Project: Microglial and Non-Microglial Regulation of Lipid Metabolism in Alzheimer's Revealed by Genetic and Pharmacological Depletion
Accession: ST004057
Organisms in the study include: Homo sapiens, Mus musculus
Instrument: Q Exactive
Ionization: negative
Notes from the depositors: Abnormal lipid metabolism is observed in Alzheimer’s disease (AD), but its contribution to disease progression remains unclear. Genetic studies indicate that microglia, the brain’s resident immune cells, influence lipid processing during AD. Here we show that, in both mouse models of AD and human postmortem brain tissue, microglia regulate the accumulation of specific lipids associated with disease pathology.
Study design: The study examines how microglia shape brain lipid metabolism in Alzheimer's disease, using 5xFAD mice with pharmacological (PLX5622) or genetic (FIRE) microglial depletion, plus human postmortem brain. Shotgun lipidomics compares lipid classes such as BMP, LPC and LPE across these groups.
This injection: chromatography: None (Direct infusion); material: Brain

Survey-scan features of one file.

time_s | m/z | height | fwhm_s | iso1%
38 | 763.564 | 1.2e5 | 50 | -
38 | 848.589 | 6.3e4 | 25 | 68
38 | 537.265 | 4.2e4 | 8 | -
38 | 537.477 | 3.5e4 | 6 | -
38 | 741.499 | 2.7e4 | 3 | -
39 | 782.524 | 9.4e4 | 21 | -
39 | 793.555 | 7.6e4 | 31 | -
39 | 858.654 | 5.1e4 | 18 | -
39 | 825.927 | 4.7e4 | 6 | -
39 | 856.495 | 4.7e4 | 10 | -
39 | 559.406 | 4.1e4 | 5 | -
39 | 819.570 | 3.6e4 | 9 | -
39 | 689.481 | 3.5e4 | 5 | -
39 | 745.413 | 3.3e4 | 5 | -
39 | 950.440 | 3.1e4 | 3 | -
39 | 797.561 | 3.6e5 | 62 | -
39 | 782.485 | 3.4e5 | 50 | -
39 | 766.512 | 2.3e5 | 61 | -
39 | 798.555 | 2.0e5 | 26 | -
39 | 779.558 | 1.8e5 | 61 | 42
39 | 764.555 | 8.9e4 | 36 | -
39 | 838.631 | 8.1e4 | 15 | -
39 | 813.536 | 7.4e4 | 38 | -
39 | 630.491 | 6.8e4 | 46 | -
39 | 842.928 | 6.4e4 | 7 | -
39 | 747.431 | 5.4e4 | 22 | -
39 | 955.925 | 3.9e4 | 4 | -
39 | 588.952 | 3.8e4 | 4 | -
39 | 820.538 | 3.8e4 | 4 | -
40 | 820.602 | 5.8e4 | 20 | -
40 | 838.365 | 2.8e4 | 5 | -
40 | 752.555 | 5.3e4 | 19 | -
40 | 680.571 | 3.4e4 | 4 | -
41 | 821.465 | 4.6e4 | 6 | -
41 | 872.633 | 4.1e4 | 8 | -
41 | 684.602 | 2.9e4 | 5 | -
42 | 853.504 | 2.4e5 | 61 | -
42 | 809.502 | 1.5e5 | 51 | -
42 | 822.556 | 9.9e4 | 3 | -
42 | 795.529 | 8.2e4 | 32 | -
42 | 658.522 | 7.2e4 | 49 | -
42 | 801.480 | 6.2e4 | 50 | -
42 | 751.425 | 5.9e4 | 31 | -
42 | 772.580 | 5.1e4 | 15 | -
42 | 958.916 | 4.6e4 | 5 | -
42 | 911.462 | 4.4e4 | 8 | -
42 | 524.296 | 4.2e4 | 37 | -
42 | 860.469 | 3.8e4 | 6 | -
42 | 757.590 | 4.8e4 | 27 | -
42 | 581.430 | 3.5e4 | 5 | -
43 | 787.525 | 1.7e5 | 20 | -
43 | 556.314 | 5.0e4 | 34 | -
43 | 631.484 | 4.6e4 | 46 | -
43 | 874.603 | 4.5e4 | 32 | -
43 | 526.954 | 3.5e4 | 3 | -
43 | 600.509 | 1.8e6 | 62 | -
43 | 575.441 | 1.7e6 | 62 | -
43 | 586.493 | 1.6e6 | 62 | -
43 | 769.530 | 1.6e6 | 62 | -
43 | 765.563 | 1.5e6 | 62 | -
43 | 822.574 | 1.5e6 | 62 | -
43 | 844.558 | 6.5e5 | 62 | 55
43 | 588.490 | 5.4e5 | 61 | -
43 | 602.506 | 5.3e5 | 62 | 46
43 | 747.513 | 5.0e5 | 62 | -
43 | 906.629 | 4.4e5 | 62 | -
43 | 865.649 | 3.7e5 | 50 | -
43 | 599.497 | 3.0e5 | 61 | -
43 | 727.543 | 1.7e5 | 50 | -
43 | 816.571 | 1.6e5 | 48 | -
43 | 794.562 | 1.6e5 | 51 | -
43 | 848.650 | 1.5e5 | 32 | 64
43 | 544.314 | 1.4e5 | 61 | 24
43 | 745.554 | 1.3e5 | 32 | -
43 | 830.542 | 1.2e5 | 50 | -
43 | 814.718 | 1.1e5 | 29 | -
43 | 793.530 | 1.1e5 | 5 | -
43 | 800.476 | 1.1e5 | 31 | -
43 | 780.552 | 9.3e4 | 3 | -
43 | 861.592 | 8.7e4 | 46 | -
43 | 876.664 | 8.6e4 | 21 | 40
43 | 807.674 | 6.8e4 | 35 | -
43 | 681.440 | 6.5e4 | 37 | -
43 | 898.484 | 6.1e4 | 20 | -
43 | 833.501 | 5.3e4 | 5 | -
43 | 920.588 | 5.2e4 | 13 | -
43 | 852.523 | 4.4e4 | 5 | -
43 | 558.329 | 3.9e4 | 17 | -
43 | 876.931 | 3.8e4 | 10 | -
44 | 825.574 | 2.1e5 | 62 | 37
44 | 776.555 | 1.3e5 | 29 | -
44 | 793.595 | 1.3e5 | 36 | -
44 | 831.522 | 1.1e5 | 27 | -
44 | 744.410 | 1.0e5 | 31 | -
44 | 684.583 | 9.4e4 | 10 | -
44 | 781.511 | 6.6e4 | 28 | -
44 | 754.493 | 6.2e4 | 36 | -
44 | 890.679 | 3.8e4 | 15 | -
44 | 902.634 | 3.7e4 | 12 | -
44 | 849.571 | 3.6e4 | 5 | -
44 | 818.577 | 3.1e4 | 5 | -
44 | 629.488 | 1.6e5 | 50 | -
44 | 832.516 | 9.3e4 | 27 | -
44 | 819.546 | 5.8e4 | 25 | -
44 | 879.496 | 5.0e4 | 2 | -
44 | 655.503 | 4.5e4 | 20 | -
44 | 864.612 | 3.8e4 | 12 | -
45 | 874.649 | 4.6e4 | 14 | -
45 | 759.936 | 3.1e4 | 6 | -
45 | 906.592 | 4.6e4 | 15 | -
45 | 659.516 | 4.0e4 | 7 | -
45 | 826.347 | 2.9e4 | 7 | -
46 | 682.587 | 2.5e5 | 50 | -
46 | 632.444 | 4.8e4 | 34 | -
46 | 848.561 | 3.0e4 | 3 | -
47 | 763.521 | 9.5e4 | 29 | -
47 | 680.506 | 9.4e4 | 20 | -
47 | 768.512 | 6.2e4 | 4 | -
47 | 726.452 | 5.8e4 | 35 | -
47 | 814.512 | 5.0e4 | 18 | -
47 | 872.633 | 4.5e4 | 3 | -
47 | 837.471 | 4.1e4 | 7 | -
47 | 898.504 | 4.0e4 | 13 | -
47 | 870.617 | 3.5e4 | 7 | -
47 | 709.939 | 4.6e4 | 5 | -
48 | 769.498 | 5.8e4 | 8 | -
48 | 876.482 | 4.4e4 | 9 | -
48 | 908.919 | 4.4e4 | 8 | -
48 | 772.578 | 4.4e4 | 6 | -
48 | 590.497 | 4.3e4 | 6 | -
48 | 656.571 | 4.2e4 | 5 | -
48 | 855.933 | 3.0e4 | 4 | -
48 | 746.556 | 3.0e4 | 4 | -
48 | 780.512 | 1.4e5 | 31 | -
48 | 726.941 | 4.5e4 | 10 | -
48 | 919.595 | 4.3e4 | 5 | -
48 | 858.653 | 4.1e4 | 6 | -
48 | 923.607 | 3.8e4 | 15 | -
48 | 934.937 | 3.3e4 | 5 | -
49 | 592.945 | 3.6e4 | 3 | -
50 | 737.532 | 6.8e4 | 48 | -
50 | 776.477 | 4.6e4 | 5 | -
50 | 542.949 | 4.0e4 | 4 | -
50 | 975.916 | 3.1e4 | 5 | -
50 | 577.448 | 8.9e4 | 57 | -
50 | 822.557 | 6.8e4 | 4 | -
50 | 944.506 | 4.6e4 | 4 | -
50 | 545.317 | 3.9e4 | 3 | -
50 | 864.563 | 3.6e4 | 3 | -
50 | 824.527 | 3.6e4 | 3 | -
51 | 709.453 | 9.7e4 | 29 | -
51 | 662.534 | 6.5e4 | 37 | -
51 | 680.571 | 4.3e4 | 19 | -
51 | 864.499 | 4.1e4 | 4 | -
51 | 760.944 | 3.9e4 | 6 | -
51 | 754.511 | 3.6e4 | 3 | -
51 | 754.548 | 3.6e4 | 7 | -
51 | 808.678 | 4.6e4 | 9 | -
51 | 760.482 | 4.5e4 | 18 | -
51 | 859.519 | 4.2e4 | 8 | -
51 | 921.845 | 4.0e4 | 14 | -
52 | 598.493 | 8.0e5 | 62 | -
52 | 792.526 | 1.5e5 | 50 | -
52 | 847.558 | 1.3e5 | 43 | -
52 | 789.521 | 1.2e5 | 32 | -
52 | 877.622 | 5.5e4 | 42 | -
52 | 685.587 | 5.3e4 | 23 | -
52 | 626.524 | 4.9e4 | 35 | -
52 | 904.513 | 4.5e4 | 16 | -
53 | 872.633 | 4.9e4 | 7 | -
53 | 958.915 | 4.1e4 | 4 | -
53 | 676.944 | 4.0e4 | 15 | -
53 | 832.539 | 3.7e4 | 5 | -
53 | 776.495 | 4.5e4 | 5 | -
53 | 769.498 | 4.3e4 | 18 | -
53 | 821.465 | 4.0e4 | 9 | -
53 | 888.932 | 3.9e4 | 6 | -
53 | 581.430 | 3.9e4 | 4 | -
53 | 626.948 | 3.7e4 | 3 | -
53 | 910.548 | 3.5e4 | 11 | -
54 | 845.542 | 4.1e4 | 16 | -
54 | 851.570 | 3.3e4 | 4 | -
54 | 506.321 | 2.7e4 | 8 | -
54 | 783.528 | 4.1e4 | 14 | -
54 | 759.469 | 4.0e4 | 4 | -
54 | 538.956 | 3.5e4 | 8 | -
54 | 611.092 | 3.3e4 | 3 | -
54 | 567.442 | 3.2e4 | 3 | -
55 | 895.482 | 4.3e4 | 9 | -
55 | 824.350 | 3.6e4 | 4 | -
55 | 866.499 | 3.1e4 | 4 | -
56 | 920.587 | 3.9e4 | 8 | -
57 | 822.557 | 5.6e4 | 5 | -
59 | 785.485 | 4.4e4 | 30 | -
59 | 651.472 | 4.4e4 | 21 | -
59 | 852.934 | 3.5e4 | 5 | -
59 | 751.581 | 2.7e4 | 5 | -
59 | 816.545 | 3.4e4 | 7 | -
59 | 807.569 | 2.9e4 | 7 | -
60 | 805.470 | 4.9e4 | 22 | -
60 | 810.940 | 4.8e4 | 29 | -
60 | 887.843 | 4.0e4 | 8 | -
60 | 754.511 | 3.9e4 | 6 | -
60 | 675.937 | 3.8e4 | 4 | -
60 | 941.800 | 3.2e4 | 7 | -
60 | 747.431 | 3.1e4 | 5 | -
60 | 787.524 | 1.6e5 | 21 | -
60 | 679.503 | 1.4e5 | 51 | -
60 | 819.527 | 1.2e5 | 47 | -
60 | 820.848 | 9.1e4 | 30 | -
60 | 855.933 | 5.4e4 | 31 | -
60 | 527.443 | 4.2e4 | 24 | -
60 | 903.520 | 4.1e4 | 6 | -
60 | 851.492 | 4.0e4 | 17 | -
60 | 872.516 | 4.0e4 | 4 | -
60 | 808.677 | 3.5e4 | 3 | -
60 | 864.563 | 3.4e4 | 7 | -
60 | 631.540 | 3.0e4 | 5 | -
60 | 523.228 | 2.9e4 | 8 | -
61 | 798.555 | 1.8e5 | 7 | -
61 | 526.954 | 5.5e4 | 9 | -
61 | 590.497 | 5.0e4 | 15 | -
61 | 820.601 | 4.3e4 | 18 | -
61 | 872.589 | 4.1e4 | 23 | -
61 | 757.590 | 4.0e4 | 8 | -
61 | 642.942 | 8.2e4 | 19 | -
61 | 656.571 | 4.3e4 | 23 | -
62 | 872.632 | 4.2e4 | 11 | -
62 | 546.311 | 4.1e4 | 23 | -
62 | 918.829 | 3.1e4 | 5 | -
63 | 602.516 | 9.4e4 | 61 | -
63 | 874.485 | 5.0e4 | 31 | -
63 | 857.535 | 3.2e4 | 6 | -
63 | 799.559 | 1.3e5 | 58 | -
63 | 819.569 | 3.5e4 | 4 | -
63 | 902.634 | 2.8e4 | 4 | -
64 | 559.406 | 3.8e4 | 17 | -
64 | 532.295 | 3.4e4 | 16 | -
64 | 852.837 | 8.4e4 | 52 | -
64 | 752.941 | 4.5e4 | 15 | -
64 | 721.499 | 4.1e4 | 10 | -
64 | 509.373 | 4.1e4 | 5 | -
64 | 522.962 | 3.1e4 | 4 | -
64 | 873.592 | 2.8e4 | 4 | -
65 | 654.944 | 1.5e5 | 29 | -
65 | 765.536 | 6.4e4 | 8 | -
65 | 709.939 | 5.0e4 | 12 | -
65 | 838.535 | 4.3e4 | 6 | -
65 | 832.539 | 3.7e4 | 7 | -
65 | 560.399 | 8.3e4 | 50 | -
65 | 944.506 | 5.6e4 | 15 | -
65 | 895.483 | 5.2e4 | 12 | -
65 | 975.916 | 4.1e4 | 3 | -
65 | 808.678 | 4.0e4 | 15 | -
65 | 847.501 | 3.2e4 | 9 | -
65 | 628.379 | 3.2e4 | 5 | -
65 | 730.562 | 2.8e4 | 5 | -
66 | 748.523 | 2.1e5 | 34 | -
66 | 798.554 | 1.8e5 | 4 | -
66 | 776.545 | 9.5e4 | 13 | -
66 | 659.943 | 9.2e4 | 4 | 35
66 | 904.925 | 9.1e4 | 29 | -
66 | 692.939 | 8.4e4 | 9 | -
66 | 987.915 | 6.6e4 | 25 | 59
66 | 822.557 | 6.5e4 | 5 | -
66 | 760.944 | 6.0e4 | 29 | -
66 | 952.927 | 5.7e4 | 17 | -
66 | 793.554 | 5.4e4 | 13 | -
66 | 958.915 | 5.3e4 | 9 | -
66 | 856.533 | 4.8e4 | 12 | -
66 | 581.430 | 4.4e4 | 23 | -
66 | 910.933 | 4.4e4 | 23 | -
66 | 783.528 | 4.4e4 | 15 | -
66 | 558.329 | 4.0e4 | 17 | -
66 | 755.940 | 4.0e4 | 7 | -
66 | 864.612 | 3.9e4 | 2 | -
66 | 851.569 | 3.7e4 | 6 | -
66 | 809.587 | 3.7e4 | 9 | -
66 | 800.562 | 3.6e4 | 5 | -
66 | 689.481 | 3.5e4 | 6 | -
66 | 845.541 | 3.1e4 | 4 | -
67 | 786.521 | 3.2e5 | 23 | -
67 | 792.932 | 7.5e4 | 19 | -
67 | 576.951 | 4.7e4 | 14 | -
67 | 538.956 | 4.2e4 | 3 | -
67 | 754.511 | 3.7e4 | 7 | -
67 | 759.469 | 3.5e4 | 8 | -
67 | 858.517 | 1.3e5 | 62 | 35
67 | 795.529 | 5.2e4 | 8 | -
68 | 641.524 | 3.5e4 | 7 | -
68 | 807.503 | 3.2e4 | 5 | -
68 | 680.571 | 3.1e4 | 9 | -
69 | 898.484 | 3.2e4 | 6 | -
69 | 542.949 | 6.7e4 | 24 | -
69 | 887.843 | 6.1e4 | 9 | -
69 | 681.499 | 6.1e4 | 37 | -
69 | 925.920 | 5.6e4 | 6 | -
69 | 875.923 | 5.4e4 | 40 | -
69 | 893.616 | 5.4e4 | 24 | -
69 | 501.963 | 5.0e4 | 13 | -
69 | 895.577 | 4.3e4 | 4 | -
69 | 626.948 | 3.8e4 | 3 | -
69 | 884.469 | 3.8e4 | 4 | -
69 | 902.633 | 3.0e4 | 3 | -
70 | 888.554 | 6.4e4 | 12 | -
70 | 775.931 | 6.3e4 | 29 | -
70 | 781.555 | 4.7e4 | 21 | -
70 | 659.516 | 4.0e4 | 5 | -
70 | 821.932 | 3.8e4 | 12 | -
70 | 654.556 | 3.7e4 | 13 | -
71 | 768.952 | 3.2e4 | 5 | -
72 | 852.933 | 5.2e4 | 15 | -
72 | 533.233 | 4.7e4 | 18 | -
72 | 830.624 | 3.3e4 | 8 | -
72 | 752.547 | 7.0e4 | 16 | -
72 | 953.834 | 6.2e4 | 12 | -
72 | 858.654 | 5.4e4 | 24 | -
72 | 544.368 | 5.3e4 | 58 | -
72 | 908.919 | 4.6e4 | 15 | -
72 | 973.778 | 4.1e4 | 17 | -
72 | 686.949 | 4.0e4 | 17 | -
72 | 879.496 | 3.5e4 | 4 | -
72 | 786.943 | 3.3e4 | 5 | -
72 | 559.406 | 3.2e4 | 4 | -
72 | 759.469 | 2.8e4 | 5 | -
73 | 754.937 | 2.0e5 | 30 | -
73 | 780.512 | 1.3e5 | 13 | -
73 | 542.371 | 6.8e4 | 60 | -
73 | 912.455 | 5.6e4 | 19 | -
73 | 725.934 | 4.2e4 | 11 | -
73 | 884.444 | 3.8e4 | 6 | -
73 | 590.497 | 3.4e4 | 5 | -
73 | 838.536 | 3.3e4 | 5 | -
73 | 631.540 | 2.6e4 | 7 | -
74 | 609.946 | 7.6e4 | 14 | -
74 | 752.941 | 3.2e4 | 4 | -
74 | 845.542 | 4.6e4 | 3 | -
74 | 619.285 | 4.3e4 | 20 | -
75 | 975.916 | 4.0e4 | 8 | -
75 | 746.556 | 3.2e4 | 4 | -
75 | 781.511 | 4.7e4 | 4 | -
75 | 898.484 | 2.7e4 | 4 | -
77 | 769.498 | 3.1e4 | 8 | -
77 | 858.923 | 3.5e4 | 5 | -
78 | 920.921 | 4.6e5 | 30 | 20
78 | 952.831 | 3.3e5 | 29 | -
78 | 986.911 | 3.3e5 | 26 | -
78 | 954.922 | 2.9e5 | 29 | 22
78 | 886.839 | 2.8e5 | 29 | -
78 | 854.929 | 2.4e5 | 30 | -
78 | 798.555 | 1.7e5 | 17 | -
78 | 787.524 | 1.4e5 | 12 | -
78 | 554.950 | 1.3e5 | 10 | -
78 | 968.938 | 1.3e5 | 25 | -
78 | 886.918 | 1.2e5 | 25 | -
78 | 926.927 | 8.5e4 | 28 | -
78 | 742.936 | 7.6e4 | 10 | -
78 | 725.934 | 6.1e4 | 9 | -
78 | 795.529 | 5.6e4 | 16 | -
78 | 821.932 | 4.6e4 | 3 | -
78 | 721.499 | 4.2e4 | 17 | -
78 | 944.506 | 3.7e4 | 9 | -
78 | 902.633 | 3.1e4 | 14 | -
79 | 566.439 | 2.8e5 | 36 | -
79 | 767.515 | 1.1e5 | 10 | -
79 | 786.847 | 1.1e5 | 12 | -
79 | 588.952 | 7.7e4 | 43 | -
79 | 992.917 | 7.7e4 | 10 | -
79 | 936.915 | 7.6e4 | 10 | -
79 | 688.945 | 7.2e4 | 29 | -
79 | 868.945 | 6.8e4 | 25 | -
79 | 876.931 | 6.5e4 | 10 | -
79 | 592.945 | 6.4e4 | 13 | -
79 | 509.373 | 5.8e4 | 20 | -
79 | 776.938 | 5.4e4 | 37 | -
79 | 958.914 | 4.8e4 | 14 | -
79 | 859.621 | 4.7e4 | 14 | -
79 | 818.484 | 3.9e4 | 5 | -
79 | 670.939 | 3.7e4 | 4 | -
79 | 923.608 | 3.6e4 | 9 | -
79 | 856.495 | 3.5e4 | 4 | -
79 | 941.800 | 3.2e4 | 5 | -
79 | 826.347 | 2.7e4 | 3 | -
79 | 838.535 | 2.6e4 | 4 | -
80 | 630.536 | 6.2e4 | 5 | -
80 | 825.927 | 5.1e4 | 43 | -
80 | 632.444 | 4.9e4 | 10 | -
80 | 656.572 | 4.8e4 | 10 | -
80 | 654.556 | 3.9e4 | 9 | -
80 | 859.519 | 3.5e4 | 12 | -
80 | 851.569 | 2.9e4 | 8 | -
80 | 734.530 | 5.7e4 | 13 | -
80 | 730.562 | 3.3e4 | 8 | -
80 | 988.839 | 2.8e4 | 10 | -
81 | 793.555 | 5.2e4 | 15 | -
81 | 833.517 | 4.4e4 | 15 | -
81 | 910.548 | 3.8e4 | 5 | -
81 | 556.314 | 3.4e4 | 12 | -
81 | 768.952 | 3.3e4 | 3 | -
81 | 524.296 | 3.1e4 | 11 | -
